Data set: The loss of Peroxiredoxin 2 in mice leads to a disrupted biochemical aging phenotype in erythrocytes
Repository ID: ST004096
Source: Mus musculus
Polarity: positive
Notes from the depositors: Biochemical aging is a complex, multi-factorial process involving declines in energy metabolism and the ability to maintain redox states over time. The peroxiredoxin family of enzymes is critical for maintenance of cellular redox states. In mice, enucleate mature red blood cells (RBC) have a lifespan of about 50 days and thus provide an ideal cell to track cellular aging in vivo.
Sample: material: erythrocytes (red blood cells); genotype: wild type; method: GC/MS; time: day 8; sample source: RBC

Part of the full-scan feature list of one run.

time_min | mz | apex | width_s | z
15.21 | 190.5 | 7.7e4 | 3 | -
15.21 | 71.3 | 6.8e4 | 3 | -
15.21 | 69.1 | 6.2e4 | 1 | -
15.22 | 189.1 | 6.2e4 | 1 | -
15.22 | 161.0 | 6.0e4 | 1 | -
15.22 | 328.0 | 1.1e5 | 1 | -
15.22 | 117.0 | 7.7e4 | 3 | -
15.22 | 131.1 | 7.0e4 | 3 | -
15.23 | 221.3 | 1.4e5 | 3 | -
15.23 | 221.0 | 1.1e5 | 2 | -
15.23 | 81.1 | 7.1e4 | 3 | -
15.24 | 210.1 | 6.5e4 | 6 | -
15.24 | 59.1 | 1.1e5 | 7 | -
15.24 | 129.1 | 6.7e4 | 5 | -
15.24 | 95.0 | 6.3e4 | 2 | -
15.24 | 87.2 | 5.8e4 | 2 | -
15.25 | 55.0 | 9.0e4 | 2 | -
15.25 | 209.2 | 2.4e5 | 3 | -
15.25 | 280.4 | 2.0e5 | 4 | -
15.25 | 164.5 | 5.8e4 | 1 | -
15.26 | 134.1 | 6.3e4 | 2 | -
15.27 | 190.2 | 7.1e4 | 3 | -
15.27 | 189.1 | 6.3e4 | 3 | -
15.27 | 401.0 | 7.5e4 | 1 | -
15.27 | 132.4 | 6.0e4 | 1 | -
15.28 | 77.0 | 7.9e4 | 3 | -
15.28 | 269.2 | 6.7e4 | 2 | -
15.28 | 119.0 | 1.0e5 | 7 | -
15.28 | 95.2 | 6.5e4 | 2 | -
15.29 | 149.2 | 1.1e5 | 4 | -
15.29 | 71.9 | 1.0e5 | 4 | -
15.29 | 204.2 | 9.0e4 | 3 | -
15.29 | 429.2 | 1.4e5 | 7 | -
15.30 | 401.2 | 6.4e4 | 2 | -
15.30 | 97.1 | 1.0e5 | 3 | -
15.30 | 120.9 | 6.3e4 | 1 | -
15.31 | 266.6 | 8.6e4 | 4 | -
15.31 | 179.2 | 7.3e4 | 2 | -
15.31 | 145.3 | 7.7e4 | 3 | -
15.31 | 71.4 | 6.1e4 | 2 | -
15.32 | 325.1 | 1.5e5 | 6 | -
15.32 | 249.2 | 6.8e4 | 2 | -
15.32 | 132.1 | 7.8e4 | 5 | -
15.32 | 251.1 | 6.7e4 | 3 | -
15.32 | 223.2 | 6.3e4 | 3 | -
15.33 | 295.1 | 6.2e4 | 2 | -
15.33 | 55.2 | 8.1e4 | 2 | -
15.33 | 326.1 | 1.2e5 | 2 | -
15.33 | 77.0 | 1.0e5 | 1 | -
15.33 | 194.1 | 6.2e4 | 2 | -
15.34 | 145.6 | 6.3e4 | 6 | -
15.34 | 280.3 | 1.1e5 | 4 | -
15.34 | 220.8 | 9.1e4 | 2 | -
15.35 | 205.3 | 1.8e5 | 11 | -
15.35 | 132.3 | 1.1e5 | 2 | -
15.35 | 78.2 | 6.4e4 | 3 | -
15.36 | 415.2 | 9.0e4 | 2 | -
15.36 | 324.6 | 8.1e4 | 3 | -
15.36 | 250.1 | 6.5e4 | 3 | -
15.36 | 279.9 | 1.0e5 | 8 | -
15.36 | 129.3 | 6.4e4 | 3 | -
15.36 | 135.0 | 1.0e5 | 1 | -
15.36 | 430.2 | 9.8e4 | 2 | -
15.37 | 268.2 | 7.5e4 | 2 | -
15.37 | 190.1 | 7.5e4 | 1 | -
15.37 | 267.9 | 6.5e4 | 4 | -
15.38 | 189.1 | 7.0e4 | 2 | -
15.38 | 163.1 | 9.1e4 | 1 | -
15.38 | 203.4 | 7.3e4 | 1 | -
15.39 | 93.1 | 5.8e4 | 2 | -
15.39 | 354.9 | 9.5e4 | 1 | -
15.39 | 279.4 | 8.8e4 | 1 | -
15.40 | 72.3 | 2.7e5 | 3 | -
15.40 | 197.2 | 7.7e4 | 1 | -
15.40 | 222.1 | 5.9e4 | 2 | -
15.40 | 66.2 | 5.8e4 | 1 | -
15.41 | 190.7 | 1.4e5 | 3 | -
15.41 | 327.7 | 6.5e4 | 2 | -
15.41 | 97.2 | 7.1e4 | 1 | -
15.41 | 103.0 | 7.0e4 | 3 | -
15.41 | 116.5 | 6.4e4 | 1 | -
15.41 | 159.0 | 6.3e4 | 2 | -
15.42 | 356.3 | 6.0e4 | 4 | -
15.42 | 96.6 | 1.0e5 | 2 | -
15.42 | 129.1 | 7.4e4 | 3 | -
15.43 | 163.1 | 6.6e4 | 1 | -
15.43 | 280.2 | 9.5e4 | 3 | -
15.43 | 204.4 | 8.1e4 | 4 | -
15.43 | 189.5 | 7.5e4 | 1 | -
15.43 | 264.5 | 6.5e4 | 1 | -
15.44 | 191.9 | 7.1e4 | 2 | -
15.44 | 132.1 | 6.6e4 | 4 | -
15.44 | 119.2 | 6.5e4 | 1 | -
15.44 | 428.5 | 8.1e4 | 2 | -
15.45 | 146.4 | 1.2e5 | 5 | -
15.45 | 118.9 | 8.1e4 | 5 | -
15.45 | 114.8 | 5.8e4 | 2 | -
15.45 | 132.7 | 9.8e4 | 2 | -
15.45 | 266.1 | 9.0e4 | 4 | -
15.45 | 431.0 | 6.5e4 | 1 | -
15.45 | 219.1 | 6.2e4 | 1 | -
15.46 | 279.2 | 9.0e4 | 2 | -
15.46 | 76.8 | 6.6e4 | 1 | -
15.46 | 415.1 | 1.0e5 | 4 | -
15.47 | 340.0 | 7.0e4 | 2 | -
15.48 | 401.0 | 8.8e4 | 2 | -
15.48 | 210.2 | 6.1e4 | 4 | -
15.48 | 131.1 | 7.8e4 | 4 | -
15.48 | 249.0 | 7.7e4 | 4 | -
15.48 | 176.3 | 6.7e4 | 1 | -
15.49 | 265.1 | 1.4e5 | 3 | -
15.49 | 190.6 | 1.1e5 | 2 | -
15.49 | 280.2 | 9.3e4 | 2 | -
15.49 | 145.5 | 7.0e4 | 2 | -
15.50 | 177.0 | 1.4e5 | 1 | -
15.50 | 77.2 | 7.7e4 | 4 | -
15.50 | 72.1 | 1.1e5 | 2 | -
15.50 | 69.3 | 6.6e4 | 2 | -
15.50 | 115.1 | 5.9e4 | 2 | -
15.51 | 324.3 | 6.8e4 | 3 | -
15.51 | 176.3 | 6.3e4 | 1 | -
15.51 | 205.0 | 1.3e5 | 2 | -
15.51 | 429.7 | 1.0e5 | 2 | -
15.51 | 339.3 | 7.5e4 | 1 | -
15.51 | 134.5 | 6.0e4 | 3 | -
15.52 | 134.1 | 7.2e4 | 4 | -
15.53 | 96.0 | 2.3e5 | 4 | -
15.53 | 145.2 | 6.5e4 | 3 | -
15.53 | 132.3 | 7.6e4 | 3 | -
15.53 | 130.7 | 7.4e4 | 2 | -
15.53 | 96.9 | 7.3e4 | 4 | -
15.53 | 219.1 | 6.0e4 | 4 | -
15.54 | 249.1 | 8.6e4 | 2 | -
15.54 | 313.3 | 5.8e4 | 4 | -
15.54 | 55.1 | 9.1e4 | 2 | -
15.54 | 133.8 | 6.9e4 | 2 | -
15.55 | 149.1 | 8.2e4 | 1 | -
15.55 | 204.3 | 7.0e4 | 1 | -
15.55 | 204.7 | 1.1e5 | 4 | -
15.56 | 431.2 | 7.6e4 | 1 | 1
15.56 | 128.9 | 7.3e4 | 1 | -
15.56 | 163.2 | 6.0e4 | 2 | -
15.56 | 340.5 | 1.4e5 | 2 | -
15.56 | 190.4 | 1.2e5 | 3 | -
15.56 | 77.0 | 9.4e4 | 2 | -
15.56 | 268.1 | 7.0e4 | 2 | -
15.57 | 329.1 | 6.0e4 | 2 | -
15.57 | 132.6 | 1.4e5 | 1 | -
15.58 | 210.0 | 7.0e4 | 3 | -
15.58 | 119.1 | 7.9e4 | 1 | -
15.59 | 220.9 | 1.2e5 | 1 | -
15.59 | 103.1 | 6.9e4 | 1 | -
15.59 | 279.4 | 6.5e4 | 4 | -
15.60 | 280.1 | 1.1e5 | 2 | -
15.60 | 146.7 | 2.6e5 | 2 | -
15.61 | 221.1 | 2.2e5 | 2 | -
15.61 | 194.1 | 6.7e4 | 3 | -
15.61 | 134.1 | 6.0e4 | 5 | -
15.61 | 415.1 | 7.9e4 | 3 | 1
15.61 | 401.1 | 6.8e4 | 3 | -
15.61 | 253.1 | 6.6e4 | 2 | -
15.62 | 326.0 | 1.0e5 | 2 | -
15.63 | 204.8 | 1.0e5 | 5 | -
15.63 | 327.1 | 1.8e5 | 4 | -
15.63 | 205.2 | 1.6e5 | 4 | -
15.63 | 131.1 | 6.0e4 | 5 | -
15.63 | 279.3 | 6.4e4 | 2 | -
15.63 | 114.9 | 6.1e4 | 2 | -
15.64 | 343.1 | 1.4e5 | 5 | -
15.64 | 295.2 | 6.7e4 | 2 | -
15.65 | 149.1 | 7.9e4 | 7 | -
15.65 | 134.8 | 8.1e4 | 4 | -
15.65 | 340.2 | 6.5e4 | 5 | -
15.65 | 117.0 | 9.2e4 | 4 | -
15.65 | 398.9 | 5.8e4 | 2 | -
15.66 | 220.8 | 6.7e4 | 2 | -
15.66 | 356.0 | 6.2e4 | 2 | -
15.66 | 415.1 | 8.0e4 | 6 | -
15.67 | 190.6 | 1.9e5 | 3 | -
15.67 | 284.1 | 6.3e4 | 2 | -
15.68 | 268.1 | 7.7e4 | 2 | -
15.68 | 96.6 | 9.2e4 | 1 | -
15.68 | 121.0 | 6.2e4 | 2 | -
15.68 | 357.1 | 6.0e4 | 2 | -
15.69 | 401.1 | 7.6e4 | 2 | -
15.69 | 339.9 | 5.8e4 | 1 | -
15.69 | 431.2 | 6.1e4 | 4 | 1
15.70 | 222.2 | 7.3e4 | 1 | -
15.70 | 119.1 | 9.4e4 | 3 | -
15.70 | 428.8 | 6.9e4 | 3 | -
15.72 | 204.4 | 9.6e4 | 1 | -
15.72 | 179.1 | 5.8e4 | 2 | -
15.72 | 55.1 | 8.0e4 | 1 | -
15.72 | 269.0 | 6.8e4 | 2 | -
15.73 | 429.5 | 8.1e4 | 4 | -
15.73 | 177.0 | 8.7e4 | 3 | -
15.73 | 430.4 | 7.4e4 | 2 | -
15.73 | 96.7 | 7.1e4 | 2 | -
15.73 | 204.0 | 6.4e4 | 1 | -
15.73 | 284.2 | 6.3e4 | 1 | -
15.74 | 205.6 | 1.8e5 | 2 | -
15.74 | 194.1 | 8.6e4 | 1 | -
15.74 | 399.0 | 6.3e4 | 2 | -
15.74 | 117.1 | 1.1e5 | 2 | -
15.74 | 190.2 | 8.4e4 | 2 | -
15.74 | 279.3 | 6.7e4 | 1 | -
15.75 | 146.3 | 1.2e5 | 4 | -
15.75 | 339.7 | 7.3e4 | 1 | -
15.75 | 326.0 | 7.4e4 | 4 | -
15.75 | 77.0 | 7.9e4 | 3 | -
15.75 | 328.4 | 6.6e4 | 3 | -
15.76 | 249.1 | 8.8e4 | 5 | -
15.76 | 356.1 | 5.8e4 | 4 | -
15.76 | 195.1 | 7.4e4 | 3 | -
15.77 | 144.9 | 9.8e4 | 2 | -
15.77 | 340.4 | 8.9e4 | 1 | -
15.77 | 354.6 | 6.7e4 | 4 | -
15.77 | 269.1 | 6.2e4 | 1 | -
15.78 | 279.7 | 1.1e5 | 1 | -
15.78 | 284.2 | 6.5e4 | 2 | -
15.78 | 78.0 | 6.4e4 | 2 | -
15.78 | 329.1 | 5.8e4 | 2 | -
15.78 | 205.4 | 1.2e5 | 3 | -
15.78 | 430.1 | 8.6e4 | 1 | -
15.78 | 210.1 | 6.4e4 | 2 | -
15.79 | 95.3 | 7.4e4 | 4 | -
15.79 | 93.1 | 5.8e4 | 2 | -
15.79 | 220.9 | 1.3e5 | 2 | -
15.80 | 149.1 | 8.2e4 | 7 | -
15.80 | 268.1 | 6.1e4 | 4 | -
15.80 | 328.1 | 6.0e4 | 2 | -
15.80 | 96.1 | 2.5e5 | 3 | -
15.80 | 251.0 | 8.1e4 | 2 | -
15.80 | 179.2 | 7.3e4 | 5 | -
15.81 | 343.1 | 1.4e5 | 5 | -
15.81 | 132.6 | 1.1e5 | 2 | -
15.81 | 103.1 | 7.4e4 | 3 | -
15.81 | 210.3 | 6.5e4 | 2 | -
15.81 | 197.2 | 6.4e4 | 1 | -
15.81 | 81.0 | 6.0e4 | 3 | -
15.82 | 66.0 | 6.6e4 | 1 | -
15.82 | 134.2 | 5.9e4 | 3 | -
15.82 | 177.1 | 1.2e5 | 1 | -
15.82 | 195.1 | 7.7e4 | 1 | -
15.82 | 135.1 | 8.5e4 | 2 | -
15.82 | 222.2 | 5.9e4 | 1 | -
15.83 | 132.2 | 9.1e4 | 1 | -
15.84 | 280.3 | 1.3e5 | 3 | -
15.84 | 203.2 | 6.0e4 | 2 | -
15.84 | 95.9 | 1.6e5 | 3 | -
15.85 | 415.2 | 7.6e4 | 3 | -
15.85 | 430.2 | 1.0e5 | 2 | -
15.85 | 219.2 | 8.2e4 | 2 | -
15.85 | 133.9 | 6.2e4 | 1 | -
15.85 | 95.2 | 6.3e4 | 2 | -
15.86 | 97.3 | 7.7e4 | 1 | -
15.86 | 312.3 | 1.1e5 | 3 | -
15.86 | 145.5 | 7.4e4 | 2 | -
15.87 | 340.1 | 9.3e4 | 2 | -
15.87 | 310.2 | 8.6e4 | 4 | -
15.87 | 146.2 | 8.3e4 | 4 | -
15.88 | 190.1 | 6.6e4 | 2 | -
15.88 | 87.0 | 6.5e4 | 1 | -
15.88 | 189.0 | 5.9e4 | 3 | -
15.88 | 192.7 | 1.5e5 | 3 | -
15.88 | 95.6 | 9.0e4 | 1 | -
15.88 | 313.3 | 7.8e4 | 1 | -
15.88 | 103.0 | 6.4e4 | 2 | -
15.88 | 129.1 | 1.2e5 | 4 | -
15.88 | 326.1 | 7.8e4 | 2 | -
15.88 | 118.5 | 6.6e4 | 2 | -
15.88 | 145.1 | 6.2e4 | 3 | -
15.89 | 148.1 | 1.4e5 | 8 | -
15.89 | 59.0 | 9.0e4 | 3 | -
15.89 | 55.1 | 8.5e4 | 4 | -
15.89 | 356.0 | 7.2e4 | 2 | -
15.89 | 81.1 | 6.9e4 | 4 | -
15.89 | 266.2 | 6.2e4 | 3 | -
15.89 | 343.6 | 6.0e4 | 2 | -
15.90 | 326.8 | 1.1e5 | 2 | -
15.90 | 131.9 | 7.7e4 | 2 | -
15.90 | 249.1 | 6.8e4 | 3 | -
15.90 | 68.3 | 7.0e4 | 1 | -
15.90 | 128.7 | 5.8e4 | 2 | -
15.90 | 340.1 | 1.0e5 | 1 | -
15.91 | 96.9 | 1.3e5 | 2 | -
15.91 | 59.3 | 7.5e4 | 3 | -
15.91 | 190.1 | 6.5e4 | 2 | -
15.91 | 355.2 | 1.6e5 | 3 | -
15.91 | 210.2 | 9.5e4 | 2 | -
15.91 | 117.1 | 8.1e4 | 2 | -
15.91 | 102.9 | 5.9e4 | 2 | -
15.92 | 163.0 | 9.6e4 | 1 | -
15.92 | 401.2 | 6.9e4 | 2 | 1
15.92 | 72.3 | 2.4e5 | 1 | -
15.92 | 177.0 | 1.0e5 | 2 | -
15.92 | 328.2 | 8.7e4 | 1 | -
15.92 | 269.2 | 6.6e4 | 5 | -
15.93 | 145.4 | 7.5e4 | 2 | -
15.93 | 253.1 | 7.2e4 | 2 | -
15.93 | 57.1 | 8.4e4 | 3 | -
15.93 | 203.7 | 7.3e4 | 3 | -
15.93 | 220.4 | 6.4e4 | 2 | -
15.94 | 251.1 | 8.3e4 | 2 | -
15.94 | 105.1 | 6.2e4 | 2 | -
15.94 | 131.3 | 6.0e4 | 1 | -
15.94 | 267.1 | 1.7e5 | 6 | -
15.94 | 189.2 | 5.9e4 | 2 | -
15.95 | 146.4 | 1.0e5 | 2 | -
15.95 | 354.9 | 1.0e5 | 3 | -
15.95 | 279.8 | 8.4e4 | 2 | -
15.95 | 194.1 | 7.8e4 | 5 | -
15.95 | 205.2 | 1.8e5 | 12 | -
15.95 | 133.9 | 7.2e4 | 1 | -
15.95 | 87.1 | 5.8e4 | 2 | -
15.96 | 149.1 | 1.2e5 | 3 | 1
15.96 | 401.1 | 6.0e4 | 5 | -
15.96 | 178.4 | 7.1e4 | 1 | -
15.96 | 295.2 | 6.8e4 | 2 | 1
15.96 | 279.1 | 5.9e4 | 4 | -
15.97 | 78.1 | 7.3e4 | 2 | -
15.97 | 205.8 | 1.8e5 | 4 | -
15.97 | 359.4 | 5.9e4 | 2 | -
15.97 | 297.4 | 1.2e5 | 2 | -
15.97 | 326.3 | 1.1e5 | 3 | -
15.97 | 266.1 | 8.2e4 | 3 | -
15.98 | 266.7 | 9.9e4 | 1 | -
15.98 | 297.1 | 9.7e4 | 2 | -
15.98 | 195.1 | 6.1e4 | 5 | -
15.98 | 222.1 | 5.9e4 | 1 | -
15.98 | 131.1 | 7.5e4 | 9 | -
15.98 | 67.0 | 5.8e4 | 4 | -
15.99 | 95.1 | 8.8e4 | 1 | -
15.99 | 428.5 | 6.9e4 | 2 | -
15.99 | 190.1 | 6.0e4 | 1 | -
16.00 | 339.0 | 5.8e4 | 1 | -
16.00 | 268.0 | 6.7e4 | 3 | -
16.00 | 192.1 | 1.3e5 | 3 | -
16.00 | 210.1 | 8.1e4 | 2 | -
16.00 | 203.4 | 7.7e4 | 2 | -
16.00 | 285.2 | 6.3e4 | 2 | -
16.01 | 164.8 | 6.9e4 | 2 | -
16.01 | 251.1 | 8.1e4 | 1 | -
16.02 | 340.6 | 2.0e5 | 3 | -
16.02 | 249.0 | 1.1e5 | 3 | -
16.02 | 204.2 | 7.6e4 | 4 | -
16.02 | 219.0 | 6.1e4 | 1 | -
16.02 | 280.3 | 9.8e4 | 2 | -
16.02 | 77.0 | 9.5e4 | 1 | -
16.03 | 134.1 | 5.9e4 | 2 | -
16.03 | 133.3 | 1.2e5 | 2 | -
16.03 | 340.3 | 6.2e4 | 2 | -
16.05 | 266.5 | 7.3e4 | 3 | -
16.05 | 431.1 | 6.3e4 | 2 | -
16.05 | 205.9 | 2.2e5 | 1 | -
16.05 | 356.2 | 7.8e4 | 2 | -
16.05 | 80.4 | 5.9e4 | 2 | -
16.07 | 206.1 | 2.4e5 | 1 | -
16.07 | 146.2 | 8.8e4 | 2 | -
16.07 | 104.0 | 7.0e4 | 1 | -
16.07 | 95.2 | 7.0e4 | 2 | -
16.07 | 179.2 | 6.6e4 | 2 | -
16.08 | 340.6 | 9.1e4 | 1 | -
16.08 | 55.2 | 7.1e4 | 5 | -
16.08 | 132.8 | 1.5e5 | 5 | -
16.09 | 415.2 | 9.5e4 | 3 | -
16.09 | 210.1 | 8.5e4 | 5 | -
16.09 | 144.8 | 6.0e4 | 1 | -
16.09 | 192.0 | 9.7e4 | 3 | -
16.09 | 131.2 | 6.2e4 | 3 | -
16.10 | 177.0 | 1.1e5 | 1 | -
16.10 | 416.2 | 6.2e4 | 2 | -
16.10 | 95.6 | 1.4e5 | 1 | -
16.10 | 430.2 | 9.1e4 | 2 | -
16.10 | 130.9 | 6.3e4 | 2 | -
16.11 | 266.4 | 8.5e4 | 3 | -
16.11 | 340.0 | 8.0e4 | 3 | -
16.11 | 190.4 | 8.1e4 | 3 | -
16.11 | 269.2 | 6.0e4 | 2 | -
16.12 | 205.8 | 1.7e5 | 4 | -
16.12 | 78.0 | 6.4e4 | 1 | -
16.12 | 132.4 | 7.3e4 | 2 | -
16.12 | 119.0 | 9.2e4 | 4 | -
16.12 | 135.2 | 8.8e4 | 2 | -
16.12 | 250.6 | 6.3e4 | 3 | -
16.12 | 268.1 | 6.0e4 | 2 | -
16.13 | 325.1 | 1.6e5 | 6 | -
16.13 | 327.1 | 1.8e5 | 2 | -
16.14 | 97.2 | 1.1e5 | 1 | -
16.14 | 81.0 | 6.0e4 | 2 | -
16.14 | 96.1 | 2.3e5 | 9 | -
16.14 | 203.3 | 7.6e4 | 2 | -
16.14 | 87.2 | 6.6e4 | 1 | -
16.14 | 279.8 | 6.2e4 | 3 | -
16.15 | 95.8 | 1.7e5 | 2 | -
16.15 | 72.1 | 1.1e5 | 2 | -
16.15 | 429.4 | 8.0e4 | 1 | -
16.15 | 299.1 | 5.9e4 | 1 | -
16.15 | 163.0 | 5.8e4 | 2 | -
16.15 | 204.1 | 6.0e4 | 3 | -
